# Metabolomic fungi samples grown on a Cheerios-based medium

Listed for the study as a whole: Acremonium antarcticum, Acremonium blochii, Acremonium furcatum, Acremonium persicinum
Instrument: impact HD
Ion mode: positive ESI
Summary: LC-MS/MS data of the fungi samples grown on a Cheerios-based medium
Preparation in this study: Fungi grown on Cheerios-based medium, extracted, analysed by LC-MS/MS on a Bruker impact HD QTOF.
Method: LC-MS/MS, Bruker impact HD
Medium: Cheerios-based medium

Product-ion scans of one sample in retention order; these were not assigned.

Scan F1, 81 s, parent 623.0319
dominant: m/z 540.0057	623.0319
intermediate: m/z 393.9709	413.9777	415.9728	455.9865	475.9962	477.9871	541.0087	558.0161

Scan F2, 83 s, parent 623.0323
dominant: m/z 477.9900	540.0060	623.0314
intermediate: m/z 393.9708	413.9768	415.9722	455.9872	475.9930	541.0112	558.0161

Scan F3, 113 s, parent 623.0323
dominant: m/z 477.9904	540.0051	623.0323
intermediate: m/z 331.9544	393.9705	413.9770	415.9715	455.9883	475.9954	558.0173

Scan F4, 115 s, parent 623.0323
dominant: m/z 540.0062	623.0319
intermediate: m/z 331.9528	393.9728	413.9759	455.9867	475.9927	477.9884	541.0102	558.0160

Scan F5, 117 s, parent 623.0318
dominant: m/z 477.9900	540.0059	623.0322
intermediate: m/z 331.9536	393.9699	415.9707	455.9879	475.9938	541.0082	558.0159

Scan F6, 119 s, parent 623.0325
dominant: m/z 477.9889	540.0059	623.0313
intermediate: m/z 393.9720	413.9765	415.9740	455.9876	475.9922	541.0121	558.0165

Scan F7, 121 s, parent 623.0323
dominant: m/z 540.0058	623.0321
intermediate: m/z 331.9545	393.9710	413.9763	415.9738	455.9877	475.9958	477.9874	558.0180

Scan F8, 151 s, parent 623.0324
dominant: m/z 477.9888	540.0059	623.0315
intermediate: m/z 393.9689	413.9754	415.9734	455.9848	475.9944	541.0073	558.0179

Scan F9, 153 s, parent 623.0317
dominant: m/z 540.0054	623.0325
intermediate: m/z 393.9708	413.9778	415.9724	455.9875	475.9935	477.9892	541.0132	558.0165

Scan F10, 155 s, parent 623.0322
dominant: m/z 540.0073	623.0328
intermediate: m/z 331.9525	393.9708	413.9759	455.9892	475.9919	477.9896	541.0089	558.0167

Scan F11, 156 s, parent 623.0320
dominant: m/z 540.0059	623.0318
intermediate: m/z 331.9519	393.9700	413.9747	415.9723	455.9882	475.9938	477.9886	558.0172

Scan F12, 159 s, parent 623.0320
dominant: m/z 477.9895	540.0062	623.0323
intermediate: m/z 393.9705	413.9754	415.9737	455.9879	475.9941	541.0118	558.0180

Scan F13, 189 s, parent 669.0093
dominant: m/z 345.0020	346.9995
intermediate: m/z 169.9774	171.9747	274.9977	276.9965	346.0044	348.0030	348.9976	364.9843

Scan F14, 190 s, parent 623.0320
dominant: m/z 540.0059	623.0324
intermediate: m/z 393.9701	413.9767	415.9706	455.9851	475.9947	477.9878	541.0073	558.0165

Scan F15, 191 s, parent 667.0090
dominant: m/z 345.0024	346.9997
intermediate: m/z 169.9772	171.9737	274.9989	276.9962	346.0054	364.9862
minor: m/z 305.0097	342.9865

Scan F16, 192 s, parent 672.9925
dominant: m/z 274.9984	346.9991
intermediate: m/z 276.9962	305.0083	307.0075	345.0028	346.0075	347.9998	348.9971	366.9856

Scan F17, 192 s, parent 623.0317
dominant: m/z 540.0054	623.0309
intermediate: m/z 393.9715	413.9771	415.9738	455.9870	475.9935	477.9889	541.0101	558.0141

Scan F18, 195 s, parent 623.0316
dominant: m/z 540.0060	623.0316
intermediate: m/z 351.9590	393.9717	413.9776	415.9720	455.9868	475.9972	477.9881	558.0176

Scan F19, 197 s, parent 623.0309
dominant: m/z 540.0058	623.0330
intermediate: m/z 393.9707	413.9781	415.9734	455.9851	475.9917	477.9888	541.0107	558.0169

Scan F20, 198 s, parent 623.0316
dominant: m/z 477.9879	540.0056	558.0159	623.0312
intermediate: m/z 331.9519	393.9701	413.9794	415.9728	455.9879	475.9952

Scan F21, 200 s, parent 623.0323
dominant: m/z 540.0062	558.0166	623.0322
intermediate: m/z 288.0837	393.9722	413.9788	415.9724	455.9880	475.9945	477.9876

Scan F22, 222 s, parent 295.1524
dominant: m/z 159.0436	207.0647
intermediate: m/z 107.0847	123.0427	123.0798	177.0558	208.0667	237.1112
minor: m/z 293.1367	295.1517

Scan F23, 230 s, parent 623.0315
dominant: m/z 540.0054	623.0312
intermediate: m/z 331.9542	393.9713	415.9734	455.9886	475.9929	477.9889	541.0083	558.0181

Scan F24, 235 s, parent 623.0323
dominant: m/z 540.0049	623.0314
intermediate: m/z 393.9736	413.9752	415.9693	455.9884	475.9941	477.9882	541.0097	558.0175

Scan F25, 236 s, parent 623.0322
dominant: m/z 540.0057	623.0329
intermediate: m/z 331.9528	393.9714	415.9711	455.9878	475.9926	477.9890	541.0117	558.0181

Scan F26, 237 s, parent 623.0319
dominant: m/z 477.9898	540.0063	623.0324
intermediate: m/z 331.9540	393.9709	413.9756	455.9897	475.9944	541.0099	558.0165

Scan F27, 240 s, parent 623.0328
dominant: m/z 540.0070	623.0323
intermediate: m/z 331.9520	393.9703	413.9779	415.9711	455.9880	475.9952	477.9915	558.0154

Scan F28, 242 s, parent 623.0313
dominant: m/z 540.0059	623.0320
intermediate: m/z 331.9545	393.9729	413.9796	455.9871	475.9924	477.9885	541.0076	558.0185

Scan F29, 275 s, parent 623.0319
dominant: m/z 477.9899	540.0060	558.0165	623.0323
intermediate: m/z 331.9540	393.9684	415.9752	455.9882	475.9922	541.0092

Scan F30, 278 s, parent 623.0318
dominant: m/z 540.0071	623.0321
intermediate: m/z 393.9703	413.9768	415.9708	455.9881	475.9931	477.9890	541.0058	558.0162

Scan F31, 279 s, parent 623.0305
dominant: m/z 540.0051	623.0321
intermediate: m/z 351.9593	393.9700	413.9754	415.9721	455.9869	475.9942	477.9892	558.0154

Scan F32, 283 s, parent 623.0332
dominant: m/z 477.9884	540.0075	623.0317
intermediate: m/z 393.9716	413.9747	415.9742	455.9860	475.9936	541.0084	558.0140

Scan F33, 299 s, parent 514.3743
dominant: m/z 312.2911	427.0822	455.0773	473.0857
intermediate: m/z 255.2327	415.0796	425.0635	428.0828	456.0803	474.0902

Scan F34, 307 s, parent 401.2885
dominant: m/z 401.2865
intermediate: m/z 97.0639	109.1030	111.0783	123.0415	123.0818	123.1150	133.1016	137.0954	255.1213

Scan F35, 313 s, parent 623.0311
dominant: m/z 477.9886	540.0059	623.0331
intermediate: m/z 393.9704	413.9777	415.9720	455.9899	475.9935	541.0102	558.0175

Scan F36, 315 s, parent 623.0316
dominant: m/z 540.0062	623.0318
intermediate: m/z 393.9718	413.9791	415.9704	455.9846	475.9941	477.9892	541.0057	558.0183

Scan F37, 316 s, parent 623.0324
dominant: m/z 540.0059	623.0311
intermediate: m/z 331.9551	393.9733	413.9782	415.9707	455.9863	475.9915	477.9909	558.0142

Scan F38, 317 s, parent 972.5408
dominant: m/z 334.1761	346.1764	360.1924	445.2437	542.2982	624.3710
intermediate: m/z 335.1785	397.2446	516.2803	841.4811

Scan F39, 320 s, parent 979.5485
dominant: m/z 334.1764	346.1769	360.1927	445.2451	542.2969	638.3880
intermediate: m/z 335.1790	397.2435	446.2472	516.2824

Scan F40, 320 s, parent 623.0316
dominant: m/z 477.9893	540.0063	623.0320
intermediate: m/z 393.9715	413.9744	415.9737	455.9851	475.9926	541.0052	558.0162

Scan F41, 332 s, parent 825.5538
dominant: m/z 825.5535
intermediate: m/z 97.0637	123.0789	181.0826	223.0936	237.1080	255.1205
minor: m/z 165.0872	295.1535	443.2252

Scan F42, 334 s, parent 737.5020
dominant: m/z 737.5031
intermediate: m/z 97.0650	123.0429	123.0790	177.0863	184.0708	209.0794	397.1894	437.2185	599.5069

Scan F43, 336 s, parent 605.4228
dominant: m/z 605.4219
intermediate: m/z 97.0653	99.0444	113.0591	123.0434	123.0786	181.0848	223.0914	255.1235	271.1150

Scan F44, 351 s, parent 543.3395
dominant: m/z 407.2418	408.2403	543.3400
intermediate: m/z 123.0408	123.0798	137.0584	209.0786	223.0928	295.1510	487.2753

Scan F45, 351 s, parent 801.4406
dominant: m/z 123.0414	137.0572	181.0823	209.0795	244.1335	255.1217	262.1437	311.1505	329.1574	476.2980

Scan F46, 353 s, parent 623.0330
dominant: m/z 477.9886	540.0051	623.0309
intermediate: m/z 393.9713	413.9766	415.9689	455.9876	475.9940	541.0097	558.0194

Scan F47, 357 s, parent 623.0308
dominant: m/z 477.9887	540.0073	623.0325
intermediate: m/z 393.9731	407.2420	413.9759	455.9859	475.9949	541.0092	558.0151

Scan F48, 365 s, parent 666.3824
dominant: m/z 407.2411
intermediate: m/z 123.0418	137.0566	151.0727	266.1495	280.1662	295.1524	309.1677	408.2456	423.2327

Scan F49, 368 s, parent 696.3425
dominant: m/z 581.2447	637.3040	659.2875
intermediate: m/z 123.0409	267.1208	337.0249	393.0892	525.1797	582.2468	638.3083

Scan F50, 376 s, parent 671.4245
dominant: m/z 360.2146	407.2407	671.4247
intermediate: m/z 361.2177	408.2454
minor: m/z 123.0419	181.0847	237.1080	329.1599	615.3611

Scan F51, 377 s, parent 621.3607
dominant: m/z 621.3619
intermediate: m/z 521.3095	540.0068
minor: m/z 393.9747	475.9930	477.9894	519.2956	522.3126	558.0146	565.3035

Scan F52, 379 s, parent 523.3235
dominant: m/z 521.3088
intermediate: m/z 465.2475	523.3213
minor: m/z 123.0410	223.0942	279.1199	409.1874	447.2391	466.2511	467.2521

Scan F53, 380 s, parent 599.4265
dominant: m/z 230.1175	276.1238	302.1031	546.3040
intermediate: m/z 123.0418	232.1332	322.1287	332.1852	472.2323	547.3068

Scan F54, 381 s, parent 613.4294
dominant: m/z 123.0406	181.0826	195.0991	255.1192	313.1646	329.1605	613.4323
intermediate: m/z 179.0673	197.0786	309.1626

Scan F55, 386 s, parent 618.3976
dominant: m/z 540.0050	616.3835	618.3989
intermediate: m/z 105.0335	295.0951	329.1581	369.1731	455.9865	477.9907	558.0136

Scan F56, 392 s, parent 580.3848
dominant: m/z 580.3853
intermediate: m/z 302.1752	330.1713	348.1812	362.2328	376.2477	404.2442	478.3170	479.3209	524.3248

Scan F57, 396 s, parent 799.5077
dominant: m/z 799.5076
intermediate: m/z 184.0735	279.1575	407.2407	408.2457	488.2986	489.3018	663.4054	664.4129
minor: m/z 219.1238

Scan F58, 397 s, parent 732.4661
dominant: m/z 732.4666
intermediate: m/z 730.4499
minor: m/z 123.0427	184.0736	676.4041	677.4061

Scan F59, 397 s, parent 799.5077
dominant: m/z 407.2409	488.2988	799.5091
intermediate: m/z 184.0731	408.2450	489.3042	663.4091
minor: m/z 151.0735	578.3577	664.4110

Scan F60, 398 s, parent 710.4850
dominant: m/z 284.1286	286.1443	302.1391	330.1339	348.1448	376.1399	386.1967
intermediate: m/z 358.1287	394.1501	404.2078

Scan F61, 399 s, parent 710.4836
dominant: m/z 284.1278	286.1436	302.1384	330.1340	348.1444	376.1395	386.1962
intermediate: m/z 312.1235	394.1491	404.2078

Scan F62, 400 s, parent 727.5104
dominant: m/z 284.1292	302.1400	330.1328	348.1426	374.1243	376.1392	386.1957	674.3859	675.3911	676.4044

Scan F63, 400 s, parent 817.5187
dominant: m/z 817.5186
minor: m/z 123.0407	123.0803	137.0571	209.0792	237.1098	255.1191	645.4128	646.4095	761.4590

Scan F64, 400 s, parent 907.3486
dominant: m/z 651.4096	907.3488
intermediate: m/z 652.4110
minor: m/z 97.0631	123.0429	181.0827	209.0770	267.1219	407.2423	488.2998

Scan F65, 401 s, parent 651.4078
dominant: m/z 649.3936	651.4078
intermediate: m/z 595.3467
minor: m/z 123.0409	223.0934	279.1571	521.2731	593.3300	594.3334	596.3488

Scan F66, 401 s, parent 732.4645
dominant: m/z 730.4503	732.4659
intermediate: m/z 674.3884
minor: m/z 123.0419	137.0571	184.0726	279.1573	675.3911	676.4035	677.4034

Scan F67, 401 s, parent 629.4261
dominant: m/z 203.0699	277.1430	305.1381
intermediate: m/z 123.0411	175.0754	221.0811	249.0759	329.1591	351.2167	379.2102

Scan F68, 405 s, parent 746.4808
dominant: m/z 744.4659	746.4808
intermediate: m/z 690.4207
minor: m/z 137.0567	181.0833	197.0785	453.1930	688.4033	689.4079	691.4266

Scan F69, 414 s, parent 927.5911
dominant: m/z 927.5911
intermediate: m/z 219.1229	279.1565	407.2415	616.3813	617.3830
minor: m/z 151.0730	347.2065	408.2456	663.4074

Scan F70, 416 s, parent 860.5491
dominant: m/z 860.5496
intermediate: m/z 858.5337
minor: m/z 804.4865	805.4943

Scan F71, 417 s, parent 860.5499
dominant: m/z 860.5496
intermediate: m/z 858.5335
minor: m/z 804.4871	805.4918

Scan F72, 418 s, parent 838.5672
dominant: m/z 356.1489	384.1446	402.1551	420.1651	448.1612	458.2175	514.2805
intermediate: m/z 338.1391	403.1577	504.2236

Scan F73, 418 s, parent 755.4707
dominant: m/z 755.4711
intermediate: m/z 753.4553
minor: m/z 123.0405	181.0834	184.0742	257.0786	319.0803	431.2092	505.2838	699.4080

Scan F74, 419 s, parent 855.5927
dominant: m/z 338.1379	384.1461	402.1535	420.1648	448.1589	458.2181	504.2247	514.2794	802.4730	804.4903

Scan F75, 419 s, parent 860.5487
dominant: m/z 858.5335	860.5489
minor: m/z 123.0415	197.0776	471.2337	527.2951	802.4712	803.4755	804.4871	805.4852

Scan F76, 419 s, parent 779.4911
dominant: m/z 779.4907
intermediate: m/z 777.4766
minor: m/z 123.0419	181.0840	667.3695	721.4130	722.4154	723.4272	724.4318	777.3679

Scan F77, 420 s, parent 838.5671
dominant: m/z 338.1394	339.1432	356.1505	384.1455	402.1568	412.2123	440.2077	458.2170	486.2834	514.2806

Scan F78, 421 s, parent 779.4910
dominant: m/z 777.4764	779.4911
minor: m/z 123.0410	137.0571	721.4155	722.4179	723.4287	724.4310

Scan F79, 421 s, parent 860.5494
dominant: m/z 860.5496
intermediate: m/z 858.5358
minor: m/z 123.0410	209.0776	267.1193	415.1777	416.1790	471.2373	527.3003	804.4839

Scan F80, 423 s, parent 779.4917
dominant: m/z 779.4918
intermediate: m/z 723.4305	777.4759
minor: m/z 123.0405	197.0764	209.0766	649.3578	721.4145	722.4194	724.4333

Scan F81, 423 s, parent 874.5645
dominant: m/z 872.5488	874.5640
minor: m/z 122.0953	123.0407	197.0807	255.1187	816.4895	817.4905	818.5015	819.5028

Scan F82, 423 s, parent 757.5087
dominant: m/z 755.4698
intermediate: m/z 184.0738	229.0854	257.0811	303.1590	331.1540	359.1475	405.2283	433.2217	479.3010

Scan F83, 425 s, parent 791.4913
dominant: m/z 791.4917
intermediate: m/z 735.4304
minor: m/z 123.0416	181.0837	195.0992	209.0763	279.1569	661.3546	736.4303

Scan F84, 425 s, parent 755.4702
dominant: m/z 755.4704
minor: m/z 123.0412	184.0725	209.0786	257.0800	359.1485	405.2287	433.2227	699.4085	700.4092

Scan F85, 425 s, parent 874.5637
dominant: m/z 872.5499	874.5638
minor: m/z 123.0416	179.0685	181.0836	443.2212	455.2227	812.5436	816.4888	818.4986

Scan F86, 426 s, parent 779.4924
dominant: m/z 779.4911
intermediate: m/z 723.4171	776.5219	777.4771
minor: m/z 181.0824	197.0770	221.1132	255.1203	267.1214	295.1541

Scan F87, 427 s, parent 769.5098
dominant: m/z 287.0906	315.0865	333.0973	351.1073	371.1498	379.1028	389.1605	445.2225
intermediate: m/z 361.0927	435.1659

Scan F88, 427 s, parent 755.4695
dominant: m/z 755.4712
minor: m/z 123.0405	137.0554	181.0836	193.0828	195.0971	209.0781	699.4095	700.4122	753.4505

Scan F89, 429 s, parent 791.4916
dominant: m/z 791.4918
minor: m/z 661.3546	735.4277	736.4324	737.4379	788.5315

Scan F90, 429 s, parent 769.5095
dominant: m/z 269.0816	343.1546	417.2277	445.2227	519.2949
intermediate: m/z 241.0864	270.0838	315.1607	371.1506	491.3006

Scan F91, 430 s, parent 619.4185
dominant: m/z 619.4188
intermediate: m/z 477.9880	540.0060	617.4043
minor: m/z 181.0841	313.1644	329.1595	393.9713	558.0149	563.3570

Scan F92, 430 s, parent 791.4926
dominant: m/z 791.4926
minor: m/z 661.3572	735.4287	736.4318

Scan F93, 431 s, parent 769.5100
dominant: m/z 241.0861	269.0809	343.1551	417.2275	445.2230
intermediate: m/z 270.0835	315.1599	371.1499	491.3003	519.2968

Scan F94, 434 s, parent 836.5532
dominant: m/z 688.4045	836.5536
intermediate: m/z 632.3474	632.4125	660.4099	689.4090	734.4827	735.4907
minor: m/z 123.0417	558.3411

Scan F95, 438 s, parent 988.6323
dominant: m/z 988.6325
intermediate: m/z 986.6175
minor: m/z 930.5618	932.5710	933.5682

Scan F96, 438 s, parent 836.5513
dominant: m/z 836.5529
intermediate: m/z 512.2652	558.3432	586.3395	660.4103	688.4063	689.4077	734.4825
minor: m/z 484.2690	762.4855

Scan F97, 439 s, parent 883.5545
dominant: m/z 883.5540
intermediate: m/z 881.5366
minor: m/z 123.0417	137.0576	181.0819	193.0827	195.0987	197.0786	211.0939	881.6313

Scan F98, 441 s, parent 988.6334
dominant: m/z 988.6332
intermediate: m/z 986.6196
minor: m/z 123.0407	137.0564	195.0977	197.0771	237.1098	251.1234	457.2075	932.5708

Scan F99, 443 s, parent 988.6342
dominant: m/z 988.6312
intermediate: m/z 123.0403	195.0987	223.0925	237.1117	253.1065	255.1216	283.1133	985.5275	986.6189

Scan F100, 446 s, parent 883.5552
dominant: m/z 883.5543
minor: m/z 255.1215	385.1655	459.2345	487.2333	533.3129	561.3118	827.4833	828.4907	881.5359
